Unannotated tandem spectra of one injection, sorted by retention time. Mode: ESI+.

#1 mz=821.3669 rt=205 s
136.043 [12%]
136.075 [11%]
164.816 [11%]
204.091 [12%]
205.250 [10%]
243.154 [10%]
249.091 [10%]
249.120 [11%]
303.107 [10%]
315.853 [11%]
341.213 [13%]
394.201 [11%]
416.178 [100%]
417.178 [21%]
472.361 [11%]
475.122 [11%]
489.277 [17%]
504.247 [12%]
506.196 [11%]
512.242 [15%]
529.260 [14%]
544.280 [12%]
546.262 [12%]
552.851 [10%]
567.681 [11%]
582.271 [11%]
594.150 [11%]
609.850 [13%]
618.285 [12%]
691.342 [11%]
706.350 [11%]
786.885 [11%]
809.144 [10%]
818.423 [11%]
819.392 [11%]
821.375 [20%]

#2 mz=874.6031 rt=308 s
149.138 [4%]
166.089 [5%]
176.080 [4%]
183.051 [5%]
279.169 [4%]
279.861 [6%]
287.346 [5%]
290.105 [5%]
292.089 [5%]
319.238 [9%]
337.250 [14%]
338.252 [10%]
355.263 [10%]
356.268 [4%]
373.274 [7%]
392.287 [5%]
412.284 [97%]
413.286 [29%]
414.291 [11%]
415.328 [5%]
425.709 [5%]
429.272 [5%]
430.294 [100%]
430.390 [5%]
431.298 [18%]
433.331 [5%]
448.303 [22%]
449.206 [5%]
449.309 [12%]
464.278 [7%]
466.196 [4%]
466.314 [41%]
467.319 [23%]
468.324 [6%]
674.319 [5%]
719.399 [4%]

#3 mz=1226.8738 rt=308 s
159.127 [4%]
195.151 [3%]
206.148 [4%]
261.300 [3%]
278.864 [4%]
298.082 [4%]
336.114 [5%]
344.271 [3%]
355.264 [46%]
355.316 [5%]
356.267 [11%]
373.058 [4%]
373.274 [100%]
373.999 [4%]
374.278 [42%]
374.379 [4%]
375.282 [6%]
376.780 [4%]
391.283 [49%]
391.380 [3%]
392.287 [22%]
405.133 [4%]
407.284 [5%]
408.316 [4%]
409.297 [19%]
410.293 [6%]
413.247 [4%]
431.274 [5%]
608.574 [4%]
799.571 [3%]
817.580 [31%]
818.585 [19%]
818.786 [4%]
819.591 [4%]
820.573 [4%]
910.517 [3%]

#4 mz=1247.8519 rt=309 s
219.050 [6%]
255.101 [9%]
289.030 [9%]
348.842 [6%]
374.270 [5%]
392.344 [6%]
409.289 [8%]
429.258 [10%]
430.299 [5%]
431.280 [46%]
432.271 [15%]
433.282 [5%]
449.231 [6%]
449.286 [5%]
473.317 [5%]
491.117 [6%]
546.615 [7%]
759.460 [7%]
817.557 [5%]
819.576 [7%]
834.520 [6%]
835.508 [5%]
836.538 [5%]
837.544 [14%]
839.560 [100%]
840.569 [42%]
840.808 [8%]
841.298 [5%]
841.570 [27%]
842.567 [13%]
843.560 [5%]
843.681 [8%]
953.130 [7%]
1084.051 [7%]
1157.260 [7%]
1244.461 [6%]

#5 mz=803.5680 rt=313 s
88.039 [13%]
97.078 [14%]
120.079 [19%]
126.057 [15%]
137.077 [14%]
181.063 [15%]
201.121 [15%]
235.120 [14%]
245.082 [13%]
276.134 [23%]
282.233 [14%]
324.230 [13%]
331.335 [16%]
337.069 [14%]
341.248 [100%]
342.247 [58%]
350.209 [14%]
353.241 [16%]
355.255 [13%]
356.267 [13%]
357.192 [14%]
359.257 [97%]
360.260 [38%]
367.400 [13%]
373.277 [18%]
377.264 [21%]
394.169 [14%]
394.232 [18%]
399.391 [14%]
404.209 [15%]
407.285 [19%]
431.053 [13%]
450.719 [15%]
538.253 [19%]
562.299 [19%]
631.155 [18%]

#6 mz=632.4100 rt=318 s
120.081 [8%]
147.897 [8%]
149.137 [10%]
186.222 [8%]
203.179 [8%]
221.147 [8%]
223.128 [16%]
238.041 [10%]
255.138 [9%]
257.321 [8%]
319.255 [9%]
354.245 [8%]
355.268 [26%]
356.262 [14%]
357.361 [9%]
362.437 [8%]
373.272 [12%]
391.285 [12%]
392.292 [8%]
416.084 [11%]
417.330 [8%]
418.248 [9%]
423.763 [8%]
431.061 [9%]
431.278 [44%]
432.156 [8%]
432.283 [25%]
436.776 [9%]
440.360 [8%]
446.777 [9%]
450.293 [8%]
464.283 [9%]
477.255 [10%]
545.629 [8%]
621.410 [10%]
632.410 [100%]

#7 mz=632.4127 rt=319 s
85.063 [8%]
98.022 [8%]
159.117 [7%]
167.061 [7%]
187.148 [7%]
217.250 [9%]
223.131 [12%]
251.831 [7%]
255.211 [7%]
319.235 [10%]
328.677 [7%]
350.302 [6%]
355.265 [23%]
371.209 [7%]
373.264 [12%]
374.287 [6%]
374.348 [6%]
383.235 [7%]
392.284 [9%]
426.271 [8%]
431.275 [26%]
432.283 [14%]
437.281 [7%]
440.268 [8%]
440.335 [7%]
446.286 [7%]
446.774 [9%]
447.249 [7%]
529.334 [6%]
551.332 [8%]
605.408 [9%]
605.903 [8%]
614.399 [13%]
623.389 [8%]
625.236 [7%]
632.410 [100%]

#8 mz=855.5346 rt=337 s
134.075 [5%]
143.123 [5%]
147.067 [6%]
159.091 [12%]
203.125 [5%]
209.135 [5%]
220.098 [5%]
235.820 [7%]
318.064 [6%]
332.160 [5%]
350.759 [7%]
354.159 [5%]
355.264 [8%]
373.263 [5%]
373.295 [6%]
393.076 [5%]
403.186 [5%]
413.303 [5%]
414.298 [5%]
430.183 [5%]
431.273 [5%]
431.320 [5%]
432.317 [5%]
447.158 [6%]
447.250 [100%]
447.314 [6%]
448.252 [39%]
449.246 [8%]
450.250 [5%]
453.111 [5%]
466.262 [10%]
519.270 [5%]
651.905 [7%]
665.376 [5%]
837.513 [5%]
855.533 [16%]

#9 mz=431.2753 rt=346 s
81.903 [13%]
103.037 [14%]
106.032 [10%]
119.088 [12%]
141.069 [17%]
147.125 [12%]
160.083 [13%]
198.971 [14%]
209.138 [16%]
211.153 [15%]
211.176 [14%]
215.175 [12%]
242.288 [13%]
245.157 [16%]
255.132 [11%]
256.215 [14%]
289.219 [15%]
293.252 [16%]
311.212 [12%]
320.907 [11%]
335.200 [12%]
338.245 [12%]
339.270 [11%]
349.276 [12%]
355.257 [14%]
357.276 [17%]
358.278 [12%]
393.755 [13%]
397.360 [13%]
414.261 [11%]
414.288 [14%]
418.432 [15%]
428.264 [13%]
428.313 [13%]
429.279 [39%]
431.277 [100%]

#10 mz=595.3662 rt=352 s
89.895 [16%]
98.097 [19%]
115.070 [20%]
120.079 [21%]
145.099 [18%]
164.925 [16%]
180.100 [100%]
180.131 [18%]
188.068 [38%]
205.097 [35%]
213.066 [22%]
227.212 [19%]
234.153 [23%]
244.143 [17%]
257.194 [22%]
274.918 [20%]
281.209 [22%]
313.156 [24%]
318.909 [19%]
319.237 [18%]
320.250 [17%]
337.254 [18%]
337.299 [19%]
338.245 [16%]
353.244 [16%]
400.234 [18%]
411.249 [18%]
464.068 [21%]
513.759 [23%]
535.393 [17%]
541.340 [22%]
541.445 [18%]
542.342 [27%]
549.267 [20%]
559.282 [19%]
573.260 [19%]

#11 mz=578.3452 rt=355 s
84.080 [11%]
121.103 [14%]
123.117 [14%]
155.083 [14%]
188.071 [15%]
199.147 [13%]
205.099 [18%]
231.140 [15%]
237.049 [14%]
248.070 [13%]
292.222 [13%]
296.167 [15%]
307.239 [11%]
329.212 [13%]
338.256 [27%]
339.259 [12%]
349.031 [11%]
403.143 [13%]
404.197 [13%]
409.353 [13%]
413.260 [19%]
413.292 [13%]
414.257 [23%]
421.165 [11%]
424.811 [12%]
434.059 [16%]
440.331 [11%]
501.088 [12%]
504.346 [12%]
538.286 [11%]
540.308 [11%]
544.247 [13%]
560.260 [11%]
560.328 [31%]
561.326 [18%]
578.350 [100%]

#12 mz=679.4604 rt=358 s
122.989 [18%]
143.088 [11%]
154.998 [12%]
180.075 [10%]
189.160 [11%]
215.137 [9%]
234.108 [11%]
244.171 [10%]
262.227 [11%]
285.099 [11%]
291.149 [11%]
314.180 [13%]
329.110 [12%]
353.274 [12%]
355.272 [12%]
356.267 [9%]
365.171 [8%]
384.938 [12%]
385.367 [9%]
404.237 [15%]
413.227 [9%]
414.274 [9%]
422.324 [9%]
430.257 [13%]
432.239 [13%]
453.175 [10%]
485.267 [10%]
498.235 [12%]
500.282 [11%]
513.282 [9%]
529.252 [10%]
559.042 [10%]
561.795 [9%]
633.570 [11%]
677.466 [11%]
679.459 [100%]

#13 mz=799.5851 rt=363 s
86.097 [5%]
128.919 [4%]
135.011 [7%]
207.180 [5%]
219.074 [5%]
227.105 [5%]
236.110 [5%]
242.138 [5%]
250.118 [4%]
267.253 [5%]
278.877 [5%]
309.253 [6%]
310.275 [4%]
337.250 [9%]
341.206 [7%]
355.255 [13%]
372.981 [4%]
373.273 [10%]
374.270 [5%]
391.281 [34%]
407.216 [5%]
407.272 [5%]
408.308 [4%]
411.310 [5%]
412.290 [5%]
413.266 [100%]
414.270 [6%]
415.266 [5%]
430.171 [5%]
431.283 [6%]
432.305 [5%]
435.228 [4%]
440.732 [4%]
632.305 [4%]
667.450 [6%]
692.067 [5%]

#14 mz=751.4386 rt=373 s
80.050 [4%]
116.053 [3%]
119.081 [4%]
135.080 [3%]
135.101 [4%]
146.985 [4%]
197.127 [4%]
253.088 [3%]
278.890 [4%]
288.198 [3%]
293.116 [3%]
298.102 [5%]
307.180 [3%]
322.047 [4%]
322.143 [4%]
332.200 [3%]
333.208 [3%]
334.331 [3%]
336.118 [3%]
336.277 [4%]
337.288 [3%]
338.260 [3%]
341.242 [4%]
437.194 [100%]
437.295 [3%]
438.196 [35%]
439.198 [10%]
453.163 [3%]
469.298 [3%]
478.324 [3%]
490.283 [3%]
502.138 [4%]
517.234 [4%]
518.324 [3%]
582.242 [4%]
709.198 [4%]

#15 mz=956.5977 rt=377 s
95.073 [3%]
104.106 [3%]
173.086 [3%]
181.026 [3%]
299.755 [3%]
340.270 [3%]
357.276 [8%]
366.342 [3%]
377.708 [3%]
378.398 [3%]
381.113 [3%]
416.304 [3%]
425.340 [3%]
430.286 [3%]
486.770 [5%]
489.800 [3%]
494.319 [4%]
496.741 [3%]
505.229 [11%]
506.229 [4%]
507.233 [3%]
517.271 [3%]
534.805 [3%]
543.321 [4%]
554.328 [3%]
562.318 [3%]
562.785 [3%]
564.223 [3%]
564.304 [100%]
565.019 [3%]
565.309 [29%]
566.309 [8%]
596.252 [3%]
648.249 [3%]
710.994 [3%]
871.399 [4%]

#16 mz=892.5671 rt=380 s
99.134 [14%]
109.025 [15%]
155.008 [12%]
184.074 [14%]
228.229 [13%]
230.107 [14%]
243.216 [15%]
271.065 [13%]
285.223 [14%]
286.228 [12%]
323.883 [15%]
357.273 [14%]
359.258 [30%]
375.283 [18%]
415.284 [33%]
457.234 [14%]
469.281 [14%]
470.302 [14%]
482.265 [25%]
482.309 [18%]
483.269 [14%]
495.313 [13%]
495.350 [14%]
497.290 [13%]
498.257 [13%]
500.280 [100%]
500.784 [15%]
501.280 [36%]
501.791 [13%]
502.284 [15%]
504.194 [12%]
522.174 [14%]
540.293 [13%]
542.327 [19%]
564.307 [19%]
627.391 [13%]

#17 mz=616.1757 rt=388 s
104.005 [5%]
142.952 [4%]
148.115 [7%]
149.136 [8%]
174.869 [5%]
180.077 [4%]
181.028 [7%]
182.994 [5%]
184.070 [4%]
189.165 [5%]
223.126 [5%]
223.170 [5%]
237.098 [6%]
242.135 [6%]
249.223 [5%]
258.969 [6%]
279.033 [4%]
282.276 [6%]
312.034 [6%]
345.408 [7%]
347.132 [5%]
385.720 [5%]
391.195 [6%]
422.095 [4%]
439.209 [4%]
502.325 [6%]
522.255 [5%]
524.570 [5%]
545.170 [6%]
552.724 [5%]
555.154 [9%]
557.163 [40%]
557.820 [5%]
558.160 [12%]
614.186 [23%]
616.177 [100%]

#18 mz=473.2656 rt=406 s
90.116 [12%]
91.069 [11%]
93.049 [16%]
113.153 [11%]
120.968 [15%]
130.041 [12%]
136.967 [9%]
137.002 [10%]
140.065 [9%]
145.993 [9%]
150.027 [9%]
176.996 [11%]
194.945 [9%]
195.003 [22%]
195.031 [12%]
210.971 [13%]
211.971 [10%]
216.908 [9%]
217.133 [15%]
246.987 [11%]
258.726 [11%]
275.254 [12%]
290.932 [26%]
313.272 [66%]
332.765 [10%]
365.095 [11%]
402.971 [9%]
411.185 [9%]
412.326 [13%]
415.216 [19%]
416.214 [9%]
431.185 [9%]
432.197 [9%]
433.231 [100%]
457.178 [10%]
467.212 [9%]

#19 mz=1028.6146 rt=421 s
86.093 [7%]
104.110 [14%]
159.026 [6%]
184.074 [5%]
291.108 [8%]
400.258 [6%]
405.233 [6%]
421.658 [7%]
445.758 [5%]
485.260 [7%]
496.342 [13%]
497.334 [7%]
502.322 [11%]
504.328 [7%]
510.363 [10%]
519.327 [7%]
522.350 [32%]
522.409 [7%]
523.356 [11%]
539.301 [6%]
542.750 [7%]
543.181 [7%]
543.324 [7%]
544.340 [100%]
545.340 [34%]
545.411 [6%]
548.373 [12%]
550.381 [6%]
572.372 [7%]
586.447 [5%]
612.149 [5%]
613.458 [7%]
657.218 [8%]
658.233 [6%]
770.394 [7%]
1026.666 [6%]

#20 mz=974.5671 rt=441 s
88.035 [9%]
98.985 [10%]
106.049 [27%]
136.073 [11%]
155.009 [14%]
184.072 [65%]
185.073 [12%]
260.050 [9%]
311.308 [10%]
337.274 [9%]
339.306 [13%]
341.303 [79%]
342.308 [17%]
343.309 [22%]
410.371 [10%]
421.269 [30%]
422.268 [32%]
472.240 [11%]
480.767 [12%]
501.288 [12%]
507.758 [13%]
508.308 [38%]
508.367 [10%]
523.306 [13%]
524.372 [100%]
525.378 [22%]
526.315 [86%]
526.377 [10%]
527.308 [33%]
528.328 [14%]
542.323 [10%]
546.348 [16%]
570.291 [10%]
771.918 [10%]
970.665 [20%]
971.555 [11%]

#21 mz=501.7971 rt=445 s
91.054 [3%]
95.083 [3%]
120.964 [7%]
145.998 [7%]
146.980 [3%]
149.135 [3%]
164.008 [3%]
189.160 [3%]
195.004 [4%]
216.185 [3%]
308.945 [3%]
311.147 [3%]
318.948 [3%]
341.303 [22%]
342.306 [6%]
353.390 [3%]
358.998 [3%]
375.943 [3%]
381.298 [3%]
385.320 [3%]
389.287 [3%]
409.285 [3%]
439.693 [4%]
443.255 [13%]
444.256 [4%]
447.514 [3%]
460.248 [3%]
461.266 [100%]
461.372 [5%]
462.270 [25%]
463.266 [3%]
480.275 [3%]
484.282 [3%]
484.370 [3%]
497.240 [3%]
499.339 [3%]

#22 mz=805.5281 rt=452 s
104.106 [25%]
105.107 [10%]
121.081 [9%]
184.074 [13%]
229.155 [10%]
244.999 [13%]
285.257 [9%]
339.285 [10%]
371.156 [10%]
401.218 [9%]
403.295 [14%]
463.187 [10%]
478.308 [12%]
481.295 [10%]
485.363 [9%]
488.390 [15%]
497.450 [9%]
533.248 [13%]
537.396 [10%]
538.390 [13%]
543.339 [10%]
546.352 [100%]
546.427 [14%]
546.666 [13%]
546.820 [9%]
547.357 [31%]
547.517 [10%]
548.341 [9%]
550.386 [9%]
585.369 [11%]
605.543 [10%]
626.346 [10%]
661.312 [13%]
679.231 [10%]
783.516 [9%]
805.540 [23%]

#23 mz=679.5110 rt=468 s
62.019 [4%]
77.937 [4%]
97.066 [4%]
164.931 [6%]
184.069 [4%]
217.063 [5%]
228.085 [4%]
274.081 [5%]
278.094 [5%]
293.171 [4%]
295.199 [4%]
304.794 [4%]
311.196 [4%]
312.910 [4%]
317.207 [4%]
324.277 [5%]
346.199 [4%]
349.220 [5%]
349.275 [4%]
351.250 [100%]
352.252 [51%]
352.310 [4%]
353.169 [4%]
353.257 [7%]
361.254 [4%]
366.989 [4%]
367.294 [4%]
371.968 [5%]
376.131 [4%]
386.190 [4%]
451.323 [4%]
459.123 [4%]
510.049 [4%]
513.160 [4%]
560.368 [4%]
677.429 [6%]

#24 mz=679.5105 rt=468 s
98.097 [6%]
120.084 [6%]
173.125 [6%]
195.120 [6%]
249.148 [6%]
255.186 [5%]
269.001 [6%]
278.227 [5%]
302.121 [6%]
312.256 [5%]
313.267 [5%]
314.279 [5%]
322.237 [5%]
343.227 [5%]
349.289 [5%]
350.269 [14%]
350.321 [6%]
350.719 [5%]
351.192 [6%]
351.250 [100%]
351.326 [5%]
352.165 [8%]
352.254 [22%]
353.199 [5%]
353.251 [10%]
367.309 [6%]
409.232 [5%]
443.273 [5%]
455.217 [8%]
488.258 [5%]
495.267 [5%]
521.153 [5%]
540.345 [5%]
557.265 [6%]
617.176 [5%]
677.435 [11%]

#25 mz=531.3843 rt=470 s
103.057 [13%]
109.100 [14%]
121.105 [11%]
122.153 [8%]
133.030 [11%]
177.052 [15%]
187.094 [12%]
195.002 [17%]
198.108 [11%]
199.145 [8%]
221.218 [13%]
249.157 [10%]
261.895 [15%]
273.282 [12%]
302.834 [15%]
333.136 [12%]
337.281 [12%]
351.211 [10%]
353.203 [7%]
358.230 [10%]
379.168 [7%]
405.253 [12%]
431.095 [8%]
443.131 [10%]
443.249 [12%]
448.869 [10%]
460.308 [10%]
461.115 [7%]
469.235 [8%]
476.167 [14%]
476.983 [10%]
489.291 [8%]
491.311 [10%]
529.276 [8%]
529.406 [9%]
531.386 [100%]

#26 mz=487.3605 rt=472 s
96.924 [12%]
106.088 [9%]
107.963 [10%]
138.033 [6%]
140.070 [7%]
145.097 [9%]
155.008 [9%]
157.082 [8%]
161.993 [7%]
166.084 [9%]
176.989 [10%]
191.082 [10%]
198.890 [8%]
209.153 [10%]
212.927 [10%]
243.297 [10%]
256.268 [10%]
283.129 [6%]
293.117 [10%]
314.903 [5%]
315.172 [7%]
315.288 [10%]
332.230 [10%]
358.084 [6%]
363.290 [9%]
364.249 [10%]
371.217 [6%]
393.270 [7%]
401.170 [12%]
409.241 [5%]
415.190 [9%]
422.198 [8%]
431.360 [5%]
445.272 [7%]
484.388 [7%]
487.360 [100%]

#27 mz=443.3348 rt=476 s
72.034 [14%]
93.037 [13%]
95.087 [8%]
109.100 [8%]
111.117 [12%]
123.113 [9%]
127.014 [11%]
156.015 [10%]
159.116 [8%]
164.153 [15%]
186.130 [11%]
206.019 [10%]
207.191 [11%]
211.026 [7%]
213.153 [16%]
213.824 [10%]
216.878 [8%]
217.124 [13%]
227.195 [8%]
246.191 [10%]
271.222 [11%]
287.143 [8%]
312.920 [8%]
313.271 [15%]
315.277 [11%]
330.203 [11%]
347.258 [11%]
357.230 [9%]
358.192 [7%]
368.136 [9%]
394.730 [10%]
417.257 [9%]
420.700 [13%]
441.302 [15%]
441.379 [11%]
443.330 [100%]

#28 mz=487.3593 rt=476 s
123.115 [15%]
131.085 [11%]
132.103 [12%]
141.059 [10%]
142.938 [9%]
161.020 [13%]
170.974 [9%]
199.939 [8%]
214.956 [10%]
242.283 [7%]
244.103 [10%]
271.163 [9%]
277.213 [9%]
281.242 [10%]
285.942 [14%]
297.180 [9%]
298.284 [8%]
309.141 [12%]
327.162 [9%]
335.196 [6%]
337.215 [9%]
342.301 [8%]
344.917 [7%]
354.216 [12%]
367.153 [11%]
367.187 [13%]
367.221 [11%]
374.306 [7%]
393.782 [9%]
419.172 [6%]
420.186 [5%]
447.304 [10%]
484.352 [15%]
485.472 [5%]
487.361 [100%]

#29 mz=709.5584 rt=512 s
118.086 [2%]
120.003 [1%]
121.015 [2%]
175.024 [2%]
184.074 [2%]
231.188 [1%]
248.029 [1%]
267.084 [1%]
300.165 [1%]
302.322 [1%]
305.242 [2%]
334.927 [1%]
345.974 [2%]
349.161 [1%]
349.217 [2%]
350.313 [1%]
350.758 [2%]
351.250 [4%]
353.147 [1%]
353.267 [100%]
353.346 [2%]
353.760 [1%]
353.973 [2%]
354.082 [2%]
354.268 [24%]
354.322 [2%]
355.267 [5%]
363.761 [2%]
377.302 [1%]
379.098 [1%]
379.282 [73%]
379.339 [3%]
380.285 [25%]
380.865 [1%]
381.283 [5%]
403.283 [1%]

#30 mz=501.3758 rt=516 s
97.100 [10%]
109.102 [8%]
111.079 [10%]
112.998 [7%]
127.070 [9%]
133.100 [7%]
143.109 [7%]
162.073 [7%]
173.114 [16%]
184.069 [7%]
194.152 [8%]
212.944 [10%]
217.115 [10%]
241.090 [7%]
251.166 [8%]
259.065 [7%]
264.294 [7%]
264.947 [8%]
316.086 [7%]
321.206 [10%]
323.200 [8%]
325.276 [9%]
329.066 [10%]
337.157 [6%]
341.224 [7%]
373.126 [8%]
417.310 [8%]
427.343 [7%]
449.189 [10%]
455.136 [7%]
458.156 [9%]
475.685 [8%]
487.195 [7%]
499.296 [9%]
499.326 [8%]
501.377 [100%]

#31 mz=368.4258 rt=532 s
87.029 [13%]
118.878 [9%]
121.103 [16%]
123.119 [9%]
145.972 [12%]
158.105 [13%]
166.984 [6%]
167.144 [11%]
169.105 [11%]
170.010 [11%]
176.989 [14%]
180.999 [13%]
184.074 [10%]
184.170 [16%]
202.073 [7%]
207.120 [8%]
223.147 [12%]
224.107 [8%]
232.990 [10%]
264.272 [25%]
265.277 [9%]
267.165 [10%]
267.256 [14%]
268.271 [7%]
301.220 [7%]
303.228 [9%]
324.184 [10%]
324.327 [64%]
324.381 [12%]
325.330 [35%]
342.272 [7%]
345.213 [10%]
349.309 [12%]
353.281 [8%]
368.424 [100%]

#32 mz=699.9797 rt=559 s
58.040 [10%]
116.987 [14%]
117.088 [10%]
149.099 [14%]
175.142 [14%]
184.073 [100%]
186.071 [11%]
188.914 [11%]
200.122 [17%]
210.045 [11%]
244.169 [12%]
244.843 [12%]
268.268 [10%]
280.020 [11%]
283.266 [15%]
286.898 [12%]
316.839 [10%]
332.139 [11%]
332.864 [12%]
339.248 [11%]
345.146 [10%]
355.066 [10%]
366.137 [10%]
375.334 [14%]
392.734 [11%]
480.358 [11%]
537.816 [13%]
545.342 [12%]
563.356 [11%]
567.014 [10%]
617.463 [11%]
636.205 [14%]
637.725 [12%]
664.900 [11%]
681.492 [11%]
698.435 [12%]

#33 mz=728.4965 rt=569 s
86.099 [15%]
97.066 [14%]
134.056 [11%]
145.082 [13%]
157.104 [14%]
167.921 [10%]
175.134 [11%]
184.074 [100%]
185.136 [11%]
186.122 [28%]
190.903 [19%]
215.148 [29%]
233.172 [16%]
244.166 [12%]
257.165 [11%]
258.164 [11%]
271.131 [10%]
273.187 [14%]
292.207 [12%]
294.220 [11%]
306.195 [11%]
309.183 [10%]
331.223 [15%]
350.261 [13%]
369.843 [11%]
377.247 [11%]
392.324 [13%]
401.241 [11%]
445.347 [12%]
645.439 [10%]
685.434 [21%]
686.447 [16%]
712.458 [11%]
718.029 [14%]
726.528 [13%]
728.502 [12%]

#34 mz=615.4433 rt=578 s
87.044 [14%]
89.064 [17%]
116.092 [12%]
130.917 [19%]
133.087 [11%]
134.017 [12%]
137.032 [10%]
184.053 [16%]
184.887 [12%]
185.891 [13%]
210.117 [16%]
247.209 [12%]
255.082 [10%]
262.185 [11%]
277.170 [11%]
283.182 [11%]
295.240 [13%]
297.190 [12%]
299.150 [10%]
302.799 [11%]
335.222 [10%]
363.176 [11%]
368.300 [12%]
387.316 [14%]
389.102 [11%]
397.127 [12%]
419.302 [12%]
436.996 [13%]
497.428 [17%]
514.052 [14%]
541.320 [13%]
547.108 [17%]
559.893 [10%]
611.289 [16%]
611.864 [14%]
615.445 [100%]

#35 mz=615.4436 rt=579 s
115.089 [9%]
139.069 [6%]
144.078 [13%]
162.902 [9%]
164.926 [8%]
178.125 [8%]
182.946 [7%]
184.884 [6%]
190.058 [9%]
190.091 [6%]
222.144 [8%]
245.073 [7%]
255.234 [6%]
264.204 [7%]
275.172 [6%]
275.228 [7%]
282.006 [6%]
283.270 [6%]
331.940 [7%]
353.150 [6%]
398.348 [9%]
405.289 [7%]
418.168 [10%]
439.381 [9%]
444.751 [9%]
459.345 [8%]
466.341 [9%]
472.102 [6%]
529.714 [7%]
572.475 [6%]
583.082 [8%]
605.885 [6%]
611.886 [9%]
613.362 [12%]
613.412 [10%]
615.443 [100%]

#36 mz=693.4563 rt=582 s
87.047 [5%]
169.051 [7%]
171.097 [4%]
184.070 [8%]
190.897 [7%]
211.097 [6%]
227.141 [5%]
241.193 [5%]
242.290 [5%]
249.110 [5%]
257.194 [6%]
277.283 [6%]
305.211 [4%]
349.191 [5%]
349.228 [5%]
367.314 [10%]
369.278 [5%]
379.214 [5%]
398.225 [5%]
415.233 [6%]
437.214 [7%]
446.350 [6%]
502.468 [4%]
505.355 [13%]
506.352 [7%]
509.004 [4%]
521.112 [5%]
525.272 [5%]
551.507 [9%]
557.089 [5%]
599.419 [6%]
643.420 [4%]
671.436 [4%]
678.532 [5%]
691.453 [9%]
693.454 [100%]

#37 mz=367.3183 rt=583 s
109.061 [19%]
123.115 [21%]
136.085 [16%]
137.056 [17%]
183.183 [21%]
184.069 [27%]
194.133 [24%]
215.782 [10%]
235.122 [26%]
243.175 [15%]
264.107 [13%]
291.298 [13%]
297.177 [18%]
323.272 [24%]
323.844 [11%]
324.325 [100%]
325.318 [24%]
325.377 [21%]
327.255 [13%]
349.322 [36%]
367.313 [14%]

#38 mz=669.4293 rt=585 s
87.041 [26%]
101.094 [12%]
133.087 [12%]
157.122 [13%]
189.111 [12%]
200.124 [26%]
203.127 [14%]
204.141 [11%]
227.128 [31%]
229.146 [13%]
258.165 [25%]
261.167 [17%]
274.269 [13%]
283.270 [12%]
311.296 [14%]
320.213 [12%]
341.210 [12%]
355.137 [12%]
387.203 [14%]
415.230 [11%]
454.768 [11%]
484.405 [13%]
502.357 [12%]
510.260 [14%]
533.330 [13%]
535.361 [15%]
577.437 [11%]
583.898 [12%]
592.388 [14%]
649.409 [12%]
655.472 [13%]
666.305 [11%]
667.408 [19%]
667.553 [11%]
667.758 [13%]
669.426 [100%]

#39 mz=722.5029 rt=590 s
87.044 [4%]
103.037 [4%]
132.103 [5%]
183.990 [7%]
184.068 [7%]
192.182 [5%]
296.995 [4%]
312.340 [5%]
313.201 [5%]
341.103 [4%]
341.308 [4%]
354.114 [4%]
363.327 [4%]
364.218 [5%]
393.186 [6%]
420.202 [4%]
455.208 [4%]
495.268 [11%]
496.272 [5%]
550.250 [4%]
551.322 [9%]
552.335 [9%]
563.307 [4%]
582.525 [4%]
588.354 [4%]
607.396 [18%]
608.394 [5%]
609.386 [4%]
620.954 [5%]
663.448 [10%]
664.451 [9%]
684.322 [5%]
684.561 [4%]
685.433 [100%]
686.437 [11%]
719.474 [4%]

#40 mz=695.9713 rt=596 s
87.042 [54%]
88.046 [25%]
139.074 [26%]
158.132 [24%]
162.912 [25%]
177.115 [25%]
189.078 [35%]
197.127 [28%]
200.121 [66%]
203.128 [51%]
204.127 [38%]
209.084 [35%]
229.142 [100%]
261.172 [44%]
262.172 [42%]
292.222 [25%]
303.229 [25%]
313.203 [27%]
319.210 [24%]
359.205 [25%]
359.243 [28%]
367.050 [30%]
371.098 [25%]
377.248 [35%]
417.241 [30%]
494.276 [27%]
524.243 [29%]
551.333 [35%]
555.176 [25%]
607.172 [28%]
637.062 [31%]
663.452 [37%]
692.553 [25%]
693.497 [25%]
694.018 [26%]
694.446 [25%]

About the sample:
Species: Mus musculus
Acquired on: maXis
Genotype: specific pathogen free
Health: healthy
Extract: ethanol-water (9:1)
Method: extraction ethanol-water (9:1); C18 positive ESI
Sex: female
Title: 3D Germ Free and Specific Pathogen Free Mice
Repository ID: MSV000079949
